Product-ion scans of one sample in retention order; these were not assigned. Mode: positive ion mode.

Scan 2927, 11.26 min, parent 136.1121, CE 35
1) (121.0889 144)
2) (136.1122 10000)

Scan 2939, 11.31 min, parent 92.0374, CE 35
1) (52.0190 10000)
2) (65.0268 1741)
3) (92.0376 1410)

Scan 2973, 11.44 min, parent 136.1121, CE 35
1) (121.0889 194)
2) (136.1122 10000)

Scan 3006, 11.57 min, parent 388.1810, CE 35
1) (52.9839 3464)
2) (66.8851 3989)
3) (72.8923 3921)
4) (127.8494 4141)
5) (128.9538 4067)
6) (165.1773 3984)
7) (177.2022 5049)
8) (208.0125 4658)
9) (226.8755 4485)
10) (301.1018 5947)
11) (345.9734 10000)
12) (365.0193 4646)

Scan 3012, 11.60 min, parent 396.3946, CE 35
1) (59.0611 10000)
2) (61.8877 4980)
3) (70.0658 5259)
4) (76.0563 4263)
5) (95.0176 4453)
6) (115.0600 4312)
7) (157.1831 4089)
8) (176.9186 4751)
9) (196.1694 4641)
10) (198.2518 5029)
11) (211.0081 4307)
12) (226.8848 4534)
13) (246.2509 4487)
14) (302.0677 4316)
15) (310.2391 5176)
16) (317.0779 5586)

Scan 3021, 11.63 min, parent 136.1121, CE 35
1) (121.0890 191)
2) (136.1122 10000)

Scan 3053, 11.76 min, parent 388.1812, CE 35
1) (55.0465 2585)
2) (66.9245 2834)
3) (75.9435 2556)
4) (118.9148 2644)
5) (147.9103 2939)
6) (155.1398 3010)
7) (237.1807 2861)
8) (268.9085 10000)
9) (294.8883 7905)
10) (338.8775 6802)
11) (353.7268 2664)

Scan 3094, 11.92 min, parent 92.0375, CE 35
1) (52.0190 10000)
2) (65.0267 2290)
3) (66.0219 901)
4) (82.8772 649)
5) (92.0373 1266)

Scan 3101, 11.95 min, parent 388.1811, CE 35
1) (76.0422 1858)
2) (111.1046 1919)
3) (128.9541 2329)
4) (206.9449 1996)
5) (216.9583 3877)
6) (216.9712 10000)
7) (268.9085 9561)
8) (275.8307 2087)
9) (294.8874 8066)
10) (305.9186 2262)
11) (312.8977 2059)
12) (320.8659 2510)
13) (338.8772 9097)
14) (352.3142 1995)
15) (360.1015 1829)
16) (374.6619 1671)
17) (382.8683 2646)
18) (384.4189 1921)

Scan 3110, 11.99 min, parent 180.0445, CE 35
1) (56.9656 10000)
2) (73.0375 276)
3) (91.9502 221)
4) (97.9919 2710)
5) (116.0022 6094)
6) (134.0126 7725)
7) (139.0181 776)
8) (152.0231 1667)
9) (157.0283 1107)
10) (170.8768 262)
11) (174.9921 360)

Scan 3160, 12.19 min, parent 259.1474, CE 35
1) (54.0702 3440)
2) (82.9561 4166)
3) (83.0497 4601)
4) (84.0449 4718)
5) (91.0856 3352)
6) (106.0476 3303)
7) (130.0861 4159)
8) (195.2037 3778)
9) (212.9761 8727)
10) (213.1641 6342)
11) (217.1582 5465)
12) (231.1741 4265)
13) (235.9917 10000)
14) (236.1552 4166)
15) (241.1588 4250)

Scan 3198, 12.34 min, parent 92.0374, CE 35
1) (52.0190 10000)
2) (57.3658 930)
3) (59.5416 881)
4) (60.4163 858)
5) (64.3349 732)
6) (64.3507 872)
7) (65.0267 2476)
8) (66.5469 820)
9) (67.1183 827)
10) (69.8402 811)
11) (71.4768 880)
12) (74.0608 978)

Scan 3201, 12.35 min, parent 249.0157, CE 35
1) (96.9579 1170)
2) (114.9684 325)
3) (161.0962 202)
4) (200.0212 514)
5) (207.9902 327)
6) (218.9102 731)
7) (225.9999 7402)
8) (244.0106 10000)
9) (249.0159 1514)

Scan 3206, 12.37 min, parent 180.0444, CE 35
1) (56.9656 10000)
2) (74.9759 602)
3) (90.0406 538)
4) (97.9918 3164)
5) (100.0248 1372)
6) (108.0152 297)
7) (108.0511 649)
8) (116.0023 7129)
9) (118.0350 1403)
10) (120.0809 497)
11) (134.0126 9541)
12) (139.0179 1268)
13) (152.0231 2234)
14) (152.1068 395)
15) (157.0285 1497)
16) (157.0458 2573)
17) (162.0772 395)
18) (175.0565 1530)

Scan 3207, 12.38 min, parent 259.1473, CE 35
1) (63.0271 5889)
2) (69.0343 1100)
3) (110.0801 1109)
4) (122.8306 890)
5) (133.0686 1038)
6) (151.0060 10000)
7) (159.0195 1439)
8) (167.9796 1566)
9) (172.7878 1057)
10) (198.9748 2727)
11) (215.1902 1158)
12) (217.1587 1682)
13) (220.1879 3594)
14) (231.1745 1455)

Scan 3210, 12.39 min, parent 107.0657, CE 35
1) (55.9856 291)
2) (59.9499 272)
3) (60.0574 2595)
4) (61.0422 922)
5) (61.0485 1505)
6) (66.9757 259)
7) (79.0549 450)
8) (79.8765 293)
9) (89.0555 10000)
10) (107.0657 751)

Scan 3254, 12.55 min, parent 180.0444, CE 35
1) (56.9656 10000)
2) (65.0921 208)
3) (70.0102 274)
4) (82.0144 251)
5) (90.0404 260)
6) (97.9919 3062)
7) (100.0247 554)
8) (107.1368 235)
9) (116.0022 6206)
10) (120.0810 233)
11) (122.0964 222)
12) (134.0126 8076)
13) (139.0179 995)
14) (140.8462 229)
15) (152.0231 1968)
16) (157.0286 965)
17) (157.0457 588)
18) (163.0834 331)
19) (174.9851 384)
20) (175.0395 284)
21) (175.0565 424)

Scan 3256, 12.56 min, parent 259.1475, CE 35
1) (57.0707 917)
2) (63.0270 5459)
3) (86.9272 911)
4) (105.1105 911)
5) (151.0060 10000)
6) (169.0166 928)
7) (214.8477 922)
8) (217.1585 1186)

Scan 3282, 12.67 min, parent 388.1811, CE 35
1) (190.0560 7756)
2) (268.9093 10000)
3) (272.7486 8159)
4) (306.6748 7858)
5) (330.4011 7536)

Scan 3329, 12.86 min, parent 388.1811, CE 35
1) (73.0703 2815)
2) (89.0602 3459)
3) (121.8766 3706)
4) (216.9158 5874)
5) (234.2056 3469)
6) (268.9084 7529)
7) (294.8877 10000)
8) (295.9224 4414)
9) (313.9317 6880)
10) (380.8571 4480)

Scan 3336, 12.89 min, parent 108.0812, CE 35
1) (55.9710 130)
2) (79.9682 150)
3) (92.9396 151)
4) (108.0812 10000)

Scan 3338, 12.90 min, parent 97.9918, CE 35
1) (56.9656 10000)

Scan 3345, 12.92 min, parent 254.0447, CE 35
1) (72.8899 739)
2) (72.9333 748)
3) (123.0254 642)
4) (128.9863 1082)
5) (140.0193 807)
6) (143.9968 707)
7) (146.0129 1041)
8) (146.9968 2488)
9) (162.0078 1575)
10) (164.0233 1268)
11) (190.0023 3772)
12) (208.0129 10000)
13) (212.9385 3396)
14) (218.9504 3679)
15) (226.0237 1259)
16) (230.9488 4045)
17) (231.0166 768)
18) (231.0285 1581)
19) (233.0037 720)
20) (244.2086 784)
21) (248.9609 1180)

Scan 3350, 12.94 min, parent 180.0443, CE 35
1) (56.9656 10000)
2) (97.9919 2856)
3) (116.0023 6562)
4) (134.0126 8931)
5) (139.0177 518)
6) (152.0231 1794)
7) (157.0290 809)
8) (175.0387 338)

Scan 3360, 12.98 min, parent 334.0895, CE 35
1) (50.0401 327)
2) (103.0657 346)
3) (103.9492 393)
4) (120.8764 359)
5) (123.0559 565)
6) (128.9537 733)
7) (187.0282 391)
8) (205.8245 401)
9) (213.0642 422)
10) (226.9225 421)
11) (252.9282 416)
12) (270.0459 533)
13) (270.9391 422)
14) (278.9079 443)
15) (286.0424 817)
16) (288.0576 10000)
17) (304.0525 826)
18) (306.0681 6973)
19) (310.9027 385)
20) (310.9271 578)
21) (311.0735 1542)
22) (329.0844 1428)

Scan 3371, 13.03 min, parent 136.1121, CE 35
1) (121.0889 223)
2) (136.1122 10000)

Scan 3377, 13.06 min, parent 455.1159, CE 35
1) (73.0457 198)
2) (73.0694 159)
3) (73.0793 165)
4) (89.1254 170)
5) (131.0016 317)
6) (149.0122 1815)
7) (151.9659 167)
8) (156.1971 182)
9) (167.0232 962)
10) (191.0231 330)
11) (203.0228 399)
12) (217.0392 323)
13) (217.8252 1081)
14) (233.0329 287)
15) (274.7455 197)
16) (293.0540 1931)
17) (301.9983 218)
18) (311.0652 1475)
19) (334.0825 204)
20) (380.3071 159)
21) (403.8310 183)
22) (455.1143 10000)

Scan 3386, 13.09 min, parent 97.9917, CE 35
1) (56.9656 10000)

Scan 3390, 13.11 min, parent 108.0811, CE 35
1) (50.3358 143)
2) (50.8299 145)
3) (64.4508 148)
4) (70.1787 155)
5) (83.1981 139)
6) (98.3400 155)
7) (98.6998 128)
8) (98.9820 131)
9) (108.0812 10000)

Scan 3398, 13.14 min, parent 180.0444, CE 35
1) (56.9656 10000)
2) (80.0701 284)
3) (97.9919 3005)
4) (116.0023 8384)
5) (121.0284 321)
6) (122.0970 303)
7) (134.0126 9805)
8) (139.0179 923)
9) (152.0231 2808)
10) (157.0288 1418)
11) (174.9851 801)

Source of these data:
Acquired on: Q Exactive
Preparation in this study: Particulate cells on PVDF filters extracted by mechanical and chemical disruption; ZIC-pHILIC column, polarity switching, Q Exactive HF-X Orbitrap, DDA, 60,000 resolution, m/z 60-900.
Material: marine particulate matter on filter
Treatment: 13C7,15N-labelled homarine
Method: HILIC positive mode DDA
Time: 24 hours
Latitude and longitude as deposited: 48.15 N, 123.01 W
Dose: 90 nM
Setting: Puget Sound seawater, 8 m depth, summer
Project: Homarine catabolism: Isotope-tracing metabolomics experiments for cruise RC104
